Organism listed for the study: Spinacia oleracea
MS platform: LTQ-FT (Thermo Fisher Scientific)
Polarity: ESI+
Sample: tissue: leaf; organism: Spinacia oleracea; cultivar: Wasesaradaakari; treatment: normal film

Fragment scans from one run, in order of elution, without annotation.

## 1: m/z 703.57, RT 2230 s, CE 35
| mass/charge | Relative intensity |
| --- | --- |
| 520.62 | 2 |
| 560.30 | 7 |
| 578.53 | 89 |
| 626.07 | 7 |
| 671.39 | 3 |
| 674.04 | 2 |
| 685.29 | 100 |

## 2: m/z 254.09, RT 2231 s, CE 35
| mass/charge | Relative intensity |
| --- | --- |
| 103.20 | 3 |
| 129.10 | 9 |
| 151.04 | 100 |
| 152.05 | 12 |
| 167.24 | 3 |
| 179.16 | 3 |
| 185.18 | 4 |
| 197.19 | 6 |
| 225.11 | 9 |
| 226.14 | 3 |
| 238.10 | 16 |
| 239.21 | 4 |

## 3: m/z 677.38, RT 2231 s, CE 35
| mass/charge | Relative intensity |
| --- | --- |
| 308.17 | 16 |
| 391.79 | 22 |
| 433.29 | 34 |
| 438.28 | 11 |
| 492.39 | 35 |
| 549.43 | 16 |
| 550.37 | 28 |
| 551.54 | 100 |
| 561.36 | 19 |
| 631.91 | 26 |
| 641.34 | 22 |
| 658.47 | 69 |
| 659.39 | 64 |

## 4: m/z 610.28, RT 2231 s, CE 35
| mass/charge | Relative intensity |
| --- | --- |
| 174.23 | 3 |
| 195.13 | 16 |
| 236.17 | 9 |
| 365.20 | 13 |
| 366.20 | 5 |
| 368.21 | 12 |
| 397.17 | 92 |
| 398.30 | 22 |
| 434.21 | 3 |
| 436.15 | 14 |
| 448.12 | 100 |
| 449.13 | 24 |
| 577.19 | 21 |
| 578.21 | 10 |

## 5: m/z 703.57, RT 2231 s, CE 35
| mass/charge | Relative intensity |
| --- | --- |
| 560.53 | 7 |
| 564.44 | 3 |
| 578.56 | 88 |
| 626.14 | 8 |
| 627.28 | 2 |
| 685.41 | 100 |

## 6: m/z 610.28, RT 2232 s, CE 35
| mass/charge | Relative intensity |
| --- | --- |
| 195.08 | 18 |
| 236.18 | 9 |
| 365.20 | 15 |
| 366.23 | 4 |
| 368.19 | 12 |
| 397.20 | 100 |
| 398.29 | 22 |
| 434.31 | 3 |
| 436.07 | 12 |
| 448.18 | 95 |
| 449.21 | 22 |
| 577.20 | 21 |
| 578.29 | 10 |
| 591.36 | 3 |

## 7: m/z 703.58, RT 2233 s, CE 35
| mass/charge | Relative intensity |
| --- | --- |
| 560.28 | 9 |
| 578.51 | 89 |
| 626.17 | 5 |
| 685.36 | 100 |

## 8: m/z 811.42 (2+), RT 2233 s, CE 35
| mass/charge | Relative intensity |
| --- | --- |
| 666.10 | 32 |
| 680.10 | 91 |
| 680.91 | 22 |
| 722.64 | 24 |
| 736.26 | 59 |
| 736.96 | 100 |
| 787.85 | 12 |
| 788.70 | 16 |
| 793.15 | 11 |
| 1065.40 | 10 |
| 1164.45 | 24 |
| 1165.49 | 18 |
| 1221.40 | 11 |
| 1222.48 | 15 |

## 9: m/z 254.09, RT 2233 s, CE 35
| mass/charge | Relative intensity |
| --- | --- |
| 103.07 | 2 |
| 129.05 | 11 |
| 151.06 | 100 |
| 152.12 | 10 |
| 167.21 | 3 |
| 169.09 | 2 |
| 185.05 | 3 |
| 197.25 | 6 |
| 225.21 | 7 |
| 238.15 | 11 |

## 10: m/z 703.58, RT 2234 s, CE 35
| mass/charge | Relative intensity |
| --- | --- |
| 520.53 | 2 |
| 560.70 | 4 |
| 564.46 | 4 |
| 578.54 | 100 |
| 626.34 | 7 |
| 685.32 | 87 |

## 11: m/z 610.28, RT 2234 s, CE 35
| mass/charge | Relative intensity |
| --- | --- |
| 174.15 | 3 |
| 195.12 | 18 |
| 236.25 | 9 |
| 365.18 | 13 |
| 366.17 | 5 |
| 368.19 | 12 |
| 397.20 | 99 |
| 398.28 | 25 |
| 436.07 | 16 |
| 437.11 | 3 |
| 448.18 | 100 |
| 449.18 | 24 |
| 577.25 | 24 |
| 578.29 | 7 |

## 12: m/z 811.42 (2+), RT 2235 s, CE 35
| mass/charge | Relative intensity |
| --- | --- |
| 666.04 | 26 |
| 680.07 | 70 |
| 680.96 | 10 |
| 722.63 | 17 |
| 728.04 | 6 |
| 736.57 | 100 |
| 737.46 | 16 |
| 788.10 | 17 |
| 793.24 | 6 |
| 1065.37 | 7 |
| 1164.43 | 18 |
| 1165.48 | 16 |
| 1221.44 | 8 |
| 1222.45 | 9 |

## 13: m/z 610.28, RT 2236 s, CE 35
| mass/charge | Relative intensity |
| --- | --- |
| 195.13 | 16 |
| 224.28 | 4 |
| 236.17 | 8 |
| 336.15 | 3 |
| 365.19 | 14 |
| 366.27 | 5 |
| 368.17 | 12 |
| 397.17 | 99 |
| 398.30 | 25 |
| 436.07 | 13 |
| 448.14 | 100 |
| 449.18 | 24 |
| 577.20 | 23 |
| 578.29 | 9 |

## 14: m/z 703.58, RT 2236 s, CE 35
| mass/charge | Relative intensity |
| --- | --- |
| 560.36 | 9 |
| 578.50 | 61 |
| 626.25 | 7 |
| 684.19 | 4 |
| 685.42 | 100 |

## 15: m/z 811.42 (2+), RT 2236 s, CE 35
| mass/charge | Relative intensity |
| --- | --- |
| 666.04 | 25 |
| 679.70 | 38 |
| 680.35 | 37 |
| 680.97 | 15 |
| 722.65 | 17 |
| 736.57 | 100 |
| 737.37 | 25 |
| 788.12 | 15 |
| 793.07 | 9 |
| 1065.42 | 9 |
| 1164.47 | 21 |
| 1165.47 | 16 |
| 1221.42 | 9 |
| 1222.51 | 9 |

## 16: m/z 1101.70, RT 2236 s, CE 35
| mass/charge | Relative intensity |
| --- | --- |
| 339.15 | 5 |
| 391.24 | 3 |
| 485.25 | 17 |
| 486.21 | 10 |
| 504.26 | 6 |
| 514.30 | 4 |
| 607.29 | 11 |
| 647.22 | 22 |
| 665.19 | 100 |
| 859.35 | 3 |
| 892.22 | 8 |
| 988.55 | 4 |
| 1043.26 | 20 |
| 1083.59 | 25 |

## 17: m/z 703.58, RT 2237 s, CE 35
| mass/charge | Relative intensity |
| --- | --- |
| 560.56 | 3 |
| 578.48 | 76 |
| 626.12 | 4 |
| 626.80 | 3 |
| 685.25 | 100 |

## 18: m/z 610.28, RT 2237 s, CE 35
| mass/charge | Relative intensity |
| --- | --- |
| 174.19 | 3 |
| 195.18 | 18 |
| 236.11 | 9 |
| 365.25 | 17 |
| 366.33 | 6 |
| 368.21 | 11 |
| 397.22 | 94 |
| 398.24 | 26 |
| 436.10 | 13 |
| 437.25 | 3 |
| 448.22 | 100 |
| 449.19 | 23 |
| 577.20 | 20 |
| 578.21 | 10 |

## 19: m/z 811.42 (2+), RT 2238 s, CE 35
| mass/charge | Relative intensity |
| --- | --- |
| 666.03 | 19 |
| 680.08 | 66 |
| 680.96 | 11 |
| 722.63 | 20 |
| 736.56 | 100 |
| 737.45 | 15 |
| 788.02 | 15 |
| 793.20 | 7 |
| 994.39 | 5 |
| 1065.37 | 8 |
| 1164.46 | 19 |
| 1165.44 | 11 |
| 1221.50 | 9 |
| 1222.49 | 9 |

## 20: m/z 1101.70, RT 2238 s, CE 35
| mass/charge | Relative intensity |
| --- | --- |
| 339.26 | 9 |
| 485.28 | 17 |
| 486.35 | 6 |
| 504.14 | 5 |
| 514.26 | 6 |
| 607.29 | 10 |
| 647.36 | 30 |
| 665.19 | 100 |
| 834.27 | 5 |
| 891.30 | 6 |
| 892.34 | 6 |
| 988.51 | 4 |
| 1043.41 | 20 |
| 1083.51 | 24 |

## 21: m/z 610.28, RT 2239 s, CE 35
| mass/charge | Relative intensity |
| --- | --- |
| 174.21 | 3 |
| 195.11 | 17 |
| 224.18 | 3 |
| 236.22 | 10 |
| 365.20 | 11 |
| 366.18 | 5 |
| 368.18 | 9 |
| 397.19 | 90 |
| 398.29 | 23 |
| 436.16 | 13 |
| 448.17 | 100 |
| 449.14 | 22 |
| 577.25 | 21 |
| 578.20 | 9 |

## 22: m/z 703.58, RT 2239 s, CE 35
| mass/charge | Relative intensity |
| --- | --- |
| 560.30 | 6 |
| 564.50 | 3 |
| 578.43 | 78 |
| 619.35 | 2 |
| 625.58 | 2 |
| 626.35 | 8 |
| 685.39 | 100 |

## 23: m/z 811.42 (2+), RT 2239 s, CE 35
| mass/charge | Relative intensity |
| --- | --- |
| 665.99 | 22 |
| 680.02 | 62 |
| 680.89 | 12 |
| 722.62 | 18 |
| 736.57 | 100 |
| 737.38 | 16 |
| 788.09 | 16 |
| 793.50 | 7 |
| 1065.38 | 9 |
| 1066.46 | 5 |
| 1164.46 | 18 |
| 1165.45 | 14 |
| 1221.50 | 9 |
| 1222.52 | 8 |

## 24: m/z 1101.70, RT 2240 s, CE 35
| mass/charge | Relative intensity |
| --- | --- |
| 339.18 | 6 |
| 391.29 | 5 |
| 485.21 | 19 |
| 486.13 | 9 |
| 504.32 | 6 |
| 607.30 | 12 |
| 632.29 | 5 |
| 647.24 | 32 |
| 664.66 | 5 |
| 665.30 | 100 |
| 891.95 | 4 |
| 988.54 | 5 |
| 1043.33 | 22 |
| 1083.53 | 27 |

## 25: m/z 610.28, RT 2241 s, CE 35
| mass/charge | Relative intensity |
| --- | --- |
| 174.15 | 4 |
| 195.15 | 17 |
| 236.25 | 8 |
| 365.28 | 15 |
| 366.26 | 4 |
| 368.13 | 12 |
| 397.19 | 92 |
| 398.23 | 24 |
| 436.16 | 13 |
| 448.19 | 100 |
| 449.24 | 26 |
| 577.27 | 23 |
| 578.21 | 10 |
| 592.32 | 3 |

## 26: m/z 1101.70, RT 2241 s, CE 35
| mass/charge | Relative intensity |
| --- | --- |
| 339.16 | 8 |
| 485.25 | 18 |
| 486.26 | 10 |
| 504.20 | 5 |
| 607.24 | 12 |
| 619.10 | 4 |
| 632.32 | 5 |
| 647.35 | 27 |
| 665.19 | 100 |
| 891.28 | 7 |
| 892.28 | 6 |
| 970.46 | 4 |
| 1043.35 | 23 |
| 1083.59 | 25 |

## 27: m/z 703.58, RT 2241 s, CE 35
| mass/charge | Relative intensity |
| --- | --- |
| 502.36 | 2 |
| 560.56 | 7 |
| 578.47 | 86 |
| 626.36 | 7 |
| 685.30 | 100 |

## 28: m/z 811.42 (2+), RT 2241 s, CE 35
| mass/charge | Relative intensity |
| --- | --- |
| 666.11 | 27 |
| 680.05 | 79 |
| 680.91 | 15 |
| 722.61 | 24 |
| 736.55 | 100 |
| 737.41 | 25 |
| 788.21 | 19 |
| 793.84 | 7 |
| 1066.37 | 10 |
| 1164.44 | 21 |
| 1165.47 | 19 |
| 1166.44 | 7 |
| 1221.49 | 9 |
| 1222.47 | 12 |

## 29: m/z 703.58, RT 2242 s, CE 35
| mass/charge | Relative intensity |
| --- | --- |
| 560.42 | 8 |
| 564.26 | 4 |
| 577.94 | 9 |
| 578.55 | 75 |
| 626.15 | 7 |
| 684.72 | 8 |
| 685.36 | 100 |

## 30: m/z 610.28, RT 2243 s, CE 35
| mass/charge | Relative intensity |
| --- | --- |
| 195.03 | 18 |
| 224.20 | 3 |
| 236.12 | 8 |
| 365.18 | 14 |
| 366.33 | 6 |
| 368.21 | 11 |
| 397.19 | 89 |
| 398.23 | 23 |
| 436.09 | 11 |
| 448.20 | 100 |
| 449.26 | 22 |
| 577.23 | 22 |
| 578.23 | 9 |
| 592.26 | 4 |

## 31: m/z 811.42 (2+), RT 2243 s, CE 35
| mass/charge | Relative intensity |
| --- | --- |
| 666.09 | 22 |
| 680.07 | 73 |
| 681.03 | 14 |
| 722.64 | 18 |
| 723.40 | 7 |
| 736.61 | 100 |
| 737.45 | 21 |
| 787.82 | 8 |
| 788.46 | 11 |
| 1065.42 | 8 |
| 1164.52 | 17 |
| 1165.47 | 18 |
| 1221.45 | 8 |
| 1222.44 | 10 |

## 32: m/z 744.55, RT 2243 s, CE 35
| mass/charge | Relative intensity |
| --- | --- |
| 603.40 | 100 |

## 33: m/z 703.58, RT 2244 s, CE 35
| mass/charge | Relative intensity |
| --- | --- |
| 560.47 | 10 |
| 564.70 | 3 |
| 578.49 | 68 |
| 626.31 | 7 |
| 684.82 | 20 |
| 685.50 | 100 |

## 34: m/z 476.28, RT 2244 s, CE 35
| mass/charge | Relative intensity |
| --- | --- |
| 335.25 | 100 |
| 458.09 | 4 |

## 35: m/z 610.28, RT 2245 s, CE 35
| mass/charge | Relative intensity |
| --- | --- |
| 174.04 | 3 |
| 195.07 | 18 |
| 236.17 | 10 |
| 365.21 | 15 |
| 366.32 | 6 |
| 368.19 | 13 |
| 397.24 | 100 |
| 398.23 | 22 |
| 434.19 | 3 |
| 436.10 | 13 |
| 448.16 | 100 |
| 449.23 | 27 |
| 577.24 | 25 |
| 578.32 | 9 |

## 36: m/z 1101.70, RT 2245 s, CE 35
| mass/charge | Relative intensity |
| --- | --- |
| 339.16 | 6 |
| 485.29 | 18 |
| 486.34 | 9 |
| 504.19 | 6 |
| 514.22 | 4 |
| 607.30 | 13 |
| 647.30 | 34 |
| 665.24 | 100 |
| 891.35 | 6 |
| 892.46 | 6 |
| 970.39 | 5 |
| 988.31 | 5 |
| 1043.41 | 18 |
| 1083.48 | 30 |

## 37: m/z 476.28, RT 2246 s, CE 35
| mass/charge | Relative intensity |
| --- | --- |
| 335.24 | 100 |
| 458.26 | 3 |

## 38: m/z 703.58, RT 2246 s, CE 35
| mass/charge | Relative intensity |
| --- | --- |
| 560.42 | 7 |
| 564.30 | 2 |
| 578.50 | 68 |
| 626.36 | 5 |
| 685.37 | 100 |

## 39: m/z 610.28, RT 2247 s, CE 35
| mass/charge | Relative intensity |
| --- | --- |
| 174.18 | 4 |
| 195.09 | 18 |
| 224.22 | 4 |
| 236.23 | 9 |
| 365.25 | 15 |
| 366.26 | 5 |
| 368.17 | 13 |
| 397.23 | 99 |
| 398.22 | 23 |
| 436.11 | 15 |
| 448.19 | 100 |
| 449.28 | 26 |
| 577.21 | 23 |
| 578.22 | 10 |

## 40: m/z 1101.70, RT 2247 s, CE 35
| mass/charge | Relative intensity |
| --- | --- |
| 339.27 | 6 |
| 391.16 | 4 |
| 485.23 | 16 |
| 486.15 | 11 |
| 504.24 | 6 |
| 607.35 | 11 |
| 632.29 | 5 |
| 647.25 | 23 |
| 665.27 | 100 |
| 891.41 | 6 |
| 892.39 | 6 |
| 988.46 | 5 |
| 1043.38 | 21 |
| 1083.56 | 24 |

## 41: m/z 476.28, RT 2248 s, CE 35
| mass/charge | Relative intensity |
| --- | --- |
| 335.26 | 100 |
| 458.21 | 3 |

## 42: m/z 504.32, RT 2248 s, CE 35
| mass/charge | Relative intensity |
| --- | --- |
| 184.21 | 14 |
| 215.25 | 16 |
| 233.23 | 33 |
| 263.03 | 4 |
| 307.21 | 22 |
| 323.32 | 3 |
| 325.23 | 100 |
| 341.24 | 11 |
| 359.19 | 8 |
| 377.31 | 26 |
| 395.17 | 14 |
| 469.21 | 34 |
| 486.40 | 61 |
| 487.25 | 4 |

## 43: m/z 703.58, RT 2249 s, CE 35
| mass/charge | Relative intensity |
| --- | --- |
| 221.21 | 2 |
| 560.42 | 5 |
| 578.53 | 96 |
| 626.51 | 5 |
| 685.31 | 100 |

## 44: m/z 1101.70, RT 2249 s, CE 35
| mass/charge | Relative intensity |
| --- | --- |
| 339.17 | 7 |
| 391.28 | 5 |
| 485.31 | 20 |
| 486.28 | 8 |
| 504.25 | 5 |
| 607.31 | 12 |
| 646.76 | 4 |
| 647.38 | 23 |
| 665.21 | 100 |
| 745.51 | 4 |
| 891.37 | 5 |
| 892.36 | 5 |
| 1043.29 | 16 |
| 1083.51 | 27 |

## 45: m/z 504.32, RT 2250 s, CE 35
| mass/charge | Relative intensity |
| --- | --- |
| 184.11 | 16 |
| 215.17 | 18 |
| 233.25 | 34 |
| 307.26 | 21 |
| 323.27 | 6 |
| 325.10 | 100 |
| 341.21 | 17 |
| 359.30 | 18 |
| 377.27 | 26 |
| 395.05 | 25 |
| 469.10 | 64 |
| 485.09 | 5 |
| 486.29 | 55 |
| 486.99 | 13 |

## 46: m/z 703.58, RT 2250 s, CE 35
| mass/charge | Relative intensity |
| --- | --- |
| 520.73 | 3 |
| 560.61 | 9 |
| 562.55 | 2 |
| 564.52 | 6 |
| 578.48 | 76 |
| 626.45 | 7 |
| 685.33 | 100 |

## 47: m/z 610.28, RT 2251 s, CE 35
| mass/charge | Relative intensity |
| --- | --- |
| 195.13 | 15 |
| 224.25 | 3 |
| 236.14 | 11 |
| 365.21 | 15 |
| 366.22 | 4 |
| 368.22 | 10 |
| 397.21 | 96 |
| 398.22 | 20 |
| 434.16 | 4 |
| 436.02 | 13 |
| 448.15 | 100 |
| 449.18 | 21 |
| 577.23 | 23 |
| 578.25 | 8 |

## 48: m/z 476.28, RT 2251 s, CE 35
| mass/charge | Relative intensity |
| --- | --- |
| 335.24 | 100 |
| 458.13 | 4 |

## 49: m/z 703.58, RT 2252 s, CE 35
| mass/charge | Relative intensity |
| --- | --- |
| 520.49 | 2 |
| 560.59 | 5 |
| 578.55 | 64 |
| 626.34 | 9 |
| 685.30 | 100 |

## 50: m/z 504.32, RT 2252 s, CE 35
| mass/charge | Relative intensity |
| --- | --- |
| 184.14 | 28 |
| 215.18 | 16 |
| 233.32 | 44 |
| 263.10 | 7 |
| 307.28 | 14 |
| 325.16 | 79 |
| 341.26 | 27 |
| 359.28 | 38 |
| 377.23 | 58 |
| 395.19 | 40 |
| 415.19 | 8 |
| 469.20 | 77 |
| 485.91 | 12 |
| 486.55 | 100 |

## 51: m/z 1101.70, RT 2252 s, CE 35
| mass/charge | Relative intensity |
| --- | --- |
| 339.21 | 6 |
| 391.29 | 5 |
| 485.21 | 15 |
| 486.24 | 8 |
| 504.27 | 8 |
| 514.32 | 5 |
| 607.34 | 10 |
| 647.23 | 29 |
| 665.21 | 100 |
| 891.37 | 9 |
| 892.39 | 7 |
| 970.34 | 5 |
| 1043.35 | 17 |
| 1083.60 | 27 |

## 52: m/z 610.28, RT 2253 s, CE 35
| mass/charge | Relative intensity |
| --- | --- |
| 174.10 | 5 |
| 195.11 | 21 |
| 236.13 | 9 |
| 365.21 | 12 |
| 366.22 | 7 |
| 368.29 | 9 |
| 397.22 | 95 |
| 398.25 | 29 |
| 436.14 | 12 |
| 437.24 | 4 |
| 448.16 | 100 |
| 449.26 | 29 |
| 577.20 | 23 |
| 578.31 | 10 |

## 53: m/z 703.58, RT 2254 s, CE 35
| mass/charge | Relative intensity |
| --- | --- |
| 219.85 | 3 |
| 560.56 | 7 |
| 578.45 | 87 |
| 626.35 | 7 |
| 684.74 | 7 |
| 685.43 | 100 |

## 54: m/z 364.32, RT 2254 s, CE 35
| mass/charge | Relative intensity |
| --- | --- |
| 121.25 | 3 |
| 135.24 | 3 |
| 149.21 | 3 |
| 163.26 | 2 |
| 305.28 | 100 |

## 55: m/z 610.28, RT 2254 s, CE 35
| mass/charge | Relative intensity |
| --- | --- |
| 195.09 | 17 |
| 236.17 | 9 |
| 365.17 | 13 |
| 366.33 | 5 |
| 368.29 | 9 |
| 397.20 | 94 |
| 398.20 | 26 |
| 434.21 | 3 |
| 436.18 | 13 |
| 448.18 | 100 |
| 449.19 | 27 |
| 577.22 | 21 |
| 578.29 | 9 |
| 592.24 | 3 |

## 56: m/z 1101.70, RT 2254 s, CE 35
| mass/charge | Relative intensity |
| --- | --- |
| 339.27 | 7 |
| 485.32 | 16 |
| 486.24 | 7 |
| 504.29 | 4 |
| 607.28 | 11 |
| 632.29 | 4 |
| 647.22 | 26 |
| 665.29 | 100 |
| 891.39 | 4 |
| 892.39 | 5 |
| 970.30 | 5 |
| 988.36 | 5 |
| 1043.33 | 21 |
| 1083.56 | 26 |

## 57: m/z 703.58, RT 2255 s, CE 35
| mass/charge | Relative intensity |
| --- | --- |
| 311.35 | 2 |
| 560.56 | 9 |
| 564.69 | 4 |
| 578.53 | 84 |
| 626.39 | 7 |
| 685.34 | 100 |

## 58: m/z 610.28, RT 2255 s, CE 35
| mass/charge | Relative intensity |
| --- | --- |
| 195.19 | 19 |
| 236.16 | 8 |
| 365.17 | 15 |
| 366.22 | 5 |
| 368.15 | 11 |
| 397.21 | 100 |
| 398.24 | 22 |
| 436.12 | 12 |
| 437.21 | 3 |
| 448.14 | 94 |
| 449.17 | 23 |
| 577.24 | 23 |
| 578.23 | 9 |
| 592.22 | 3 |

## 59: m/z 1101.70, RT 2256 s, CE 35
| mass/charge | Relative intensity |
| --- | --- |
| 339.29 | 6 |
| 391.26 | 4 |
| 485.25 | 15 |
| 486.26 | 9 |
| 504.29 | 4 |
| 607.35 | 11 |
| 647.17 | 26 |
| 665.19 | 100 |
| 891.33 | 4 |
| 892.37 | 4 |
| 970.45 | 4 |
| 988.47 | 4 |
| 1043.34 | 17 |
| 1083.44 | 24 |

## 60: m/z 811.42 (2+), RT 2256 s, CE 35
| mass/charge | Relative intensity |
| --- | --- |
| 665.74 | 10 |
| 666.51 | 14 |
| 680.08 | 72 |
| 680.99 | 16 |
| 722.26 | 12 |
| 723.06 | 14 |
| 736.55 | 100 |
| 737.47 | 18 |
| 788.05 | 16 |
| 1065.38 | 10 |
| 1164.44 | 19 |
| 1165.46 | 15 |
| 1221.46 | 11 |
| 1222.51 | 9 |
